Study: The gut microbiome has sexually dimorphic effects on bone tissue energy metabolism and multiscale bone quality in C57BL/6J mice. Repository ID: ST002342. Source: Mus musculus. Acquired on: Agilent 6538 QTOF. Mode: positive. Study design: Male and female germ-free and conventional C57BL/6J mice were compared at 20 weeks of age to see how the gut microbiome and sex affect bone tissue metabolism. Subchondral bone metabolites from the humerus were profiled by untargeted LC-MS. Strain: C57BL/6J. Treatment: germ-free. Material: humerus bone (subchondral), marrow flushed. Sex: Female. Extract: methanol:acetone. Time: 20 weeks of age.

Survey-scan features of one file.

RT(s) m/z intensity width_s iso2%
183 477.302 6.1e3 10 -
183 104.378 3.9e3 15 -
184 104.374 4.1e3 25 -
188 379.127 6.1e3 10 -
188 227.048 5.0e3 11 -
191 447.894 4.7e3 12 -
192 573.840 5.5e3 41 -
192 104.314 5.5e3 14 -
192 641.833 3.6e3 23 -
195 581.321 6.2e3 20 -
195 531.288 5.8e3 10 -
196 122.160 6.1e3 27 -
198 139.910 5.1e3 22 -
198 104.321 4.9e3 11 -
198 232.149 4.7e3 23 -
200 718.835 4.3e3 8 -
200 104.435 2.9e3 10 -
203 104.310 4.3e3 18 -
204 472.898 4.8e3 15 -
204 676.854 3.8e3 15 -
206 553.308 6.4e3 8 -
207 854.807 4.1e3 19 -
207 103.998 4.0e3 15 -
209 336.925 5.2e3 27 -
209 718.826 4.4e3 11 -
209 404.912 4.4e3 12 -
209 634.865 3.6e3 10 -
209 734.812 3.4e3 14 -
210 305.154 4.4e3 22 -
211 352.897 6.2e3 41 -
211 692.827 6.0e3 31 -
211 582.856 4.9e3 25 -
211 452.210 4.6e3 10 -
211 870.784 3.8e3 11 -
213 488.867 5.9e3 33 -
213 708.800 5.4e3 20 -
213 104.958 5.0e3 14 -
213 760.812 4.8e3 23 -
213 498.891 4.7e3 30 -
214 802.797 3.7e3 14 -
214 828.802 3.6e3 12 -
214 104.396 3.2e3 10 -
215 776.790 5.0e3 19 -
215 131.959 4.9e3 40 -
215 844.780 3.6e3 8 -
217 174.934 6.3e3 37 -
218 104.954 3.8e3 12 -
218 614.810 3.7e3 8 -
219 176.141 6.0e3 57 -
219 178.140 4.3e3 20 -
219 546.823 3.1e3 8 -
221 106.062 5.8e3 83 -
221 164.139 4.9e3 60 -
221 206.890 4.7e3 14 -
221 775.511 3.8e3 7 -
222 222.864 4.4e3 11 -
222 418.794 3.3e3 12 -
224 162.109 4.8e3 8 -
226 104.509 3.4e3 8 -
226 428.825 3.0e3 10 -
228 594.340 5.1e3 14 -
228 426.825 4.5e3 19 -
229 318.157 5.0e3 7 -
229 104.492 3.3e3 11 -
230 266.193 5.5e3 10 -
230 104.360 5.5e3 11 -
230 288.150 4.9e3 8 -
232 681.323 5.0e3 10 -
233 608.377 6.2e3 14 -
233 104.346 5.7e3 8 -
233 250.862 5.4e3 25 -
233 264.839 5.2e3 26 -
233 104.541 2.8e3 16 -
234 105.154 3.9e3 10 -
236 436.856 5.1e3 29 -
236 104.456 3.9e3 16 -
236 158.092 3.6e3 10 -
236 104.524 3.1e3 7 -
237 368.864 5.0e3 31 -
237 104.381 4.9e3 11 -
237 104.958 4.4e3 29 -
237 420.882 3.9e3 10 -
237 504.843 3.4e3 20 -
239 352.897 4.3e3 23 -
239 572.833 3.4e3 8 -
240 452.824 3.9e3 14 -
241 624.846 4.8e3 16 -
241 616.355 4.8e3 14 -
241 207.982 4.6e3 8 -
241 295.224 3.9e3 8 -
241 139.914 3.6e3 14 -
241 708.800 3.6e3 19 -
243 131.959 4.3e3 19 -
243 317.209 3.3e3 10 -
244 103.998 3.4e3 12 -
245 187.955 4.4e3 7 -
245 126.019 4.1e3 11 -
245 556.856 3.0e3 16 -
247 174.934 6.4e3 26 -
248 652.406 6.3e3 11 -
248 337.902 5.6e3 10 -
248 203.929 5.1e3 8 -
251 378.897 5.5e3 19 -
251 724.778 4.1e3 20 -
251 588.799 3.8e3 15 -
252 478.830 5.7e3 19 -
252 902.731 3.3e3 5 -
253 141.134 6.3e3 7 -
259 394.199 6.0e3 10 -
260 139.910 4.7e3 26 -
260 555.232 4.4e3 11 -
262 216.918 4.2e3 10 -
263 659.889 3.3e3 5 -
264 654.379 5.0e3 8 -
264 166.083 5.0e3 10 -
264 187.955 4.8e3 14 -
264 119.048 4.2e3 5 -
266 148.000 4.7e3 12 -
266 539.262 4.3e3 10 -
266 141.134 3.3e3 11 -
267 332.953 4.1e3 12 -
267 130.155 3.9e3 25 -
268 437.190 5.8e3 23 -
268 217.103 4.5e3 16 -
268 316.980 3.8e3 14 -
268 788.505 2.7e3 5 -
270 815.529 3.4e3 10 -
271 786.494 3.1e3 11 -
275 240.241 4.4e3 18 -
277 119.048 5.2e3 5 -
277 180.899 4.1e3 15 -
277 242.012 3.8e3 5 -
278 169.168 3.1e3 20 -
281 214.222 4.4e3 7 -
281 123.154 4.0e3 97 -
282 107.965 4.4e3 8 -
286 800.542 5.6e3 10 -
288 124.435 3.7e3 8 -
289 119.082 5.3e3 40 -
289 124.369 4.4e3 16 -
290 808.473 5.7e3 11 -
292 771.565 6.3e3 10 -
293 124.272 6.0e3 8 -
293 782.598 4.6e3 7 -
293 124.412 3.7e3 14 -
294 124.380 4.4e3 12 -
296 124.307 5.6e3 22 -
296 676.520 3.6e3 5 -
297 124.260 5.9e3 15 -
298 101.114 3.2e3 41 -
300 124.384 4.1e3 12 -
300 122.141 3.5e3 61 -
300 437.190 3.5e3 60 -
301 123.939 2.6e3 33 -
304 102.088 3.6e3 23 -
304 174.143 3.4e3 59 -
305 849.434 6.4e3 10 -
305 157.166 3.9e3 30 -
307 828.502 5.5e3 8 -
307 856.537 5.1e3 11 -
308 150.012 4.1e3 23 -
308 180.899 3.9e3 40 -
308 114.088 3.7e3 53 -
309 454.164 3.6e3 19 -
309 125.154 2.1e3 19 -
311 124.253 5.4e3 7 -
312 124.318 3.9e3 14 -
312 837.536 3.5e3 23 -
312 794.561 2.0e3 8 -
313 771.507 2.4e3 12 -
315 530.279 4.0e3 12 -
315 577.512 2.9e3 22 -
315 834.519 2.7e3 20 -
315 858.517 2.4e3 27 -
315 124.574 1.9e3 11 -
316 198.860 3.3e3 19 -
316 838.542 3.1e3 22 -
316 124.427 2.7e3 11 -
316 116.106 2.2e3 34 -
316 840.562 2.1e3 25 -
316 432.686 2.1e3 30 -
318 124.567 1.8e3 15 -
319 124.291 4.5e3 8 -
319 138.052 4.0e3 12 -
319 283.833 2.6e3 41 -
319 838.552 2.5e3 16 -
319 834.509 2.5e3 12 -
320 254.821 5.8e3 59 -
320 893.461 3.9e3 8 -
320 872.528 3.6e3 8 -
320 447.761 3.6e3 7 -
320 314.773 2.7e3 22 -
320 430.692 2.3e3 29 -
320 141.933 2.2e3 22 -
320 372.735 2.1e3 34 -
322 790.547 5.3e3 27 -
322 900.564 3.3e3 8 -
322 270.792 1.9e3 15 -
323 788.534 4.4e3 27 -
324 453.164 6.0e3 23 -
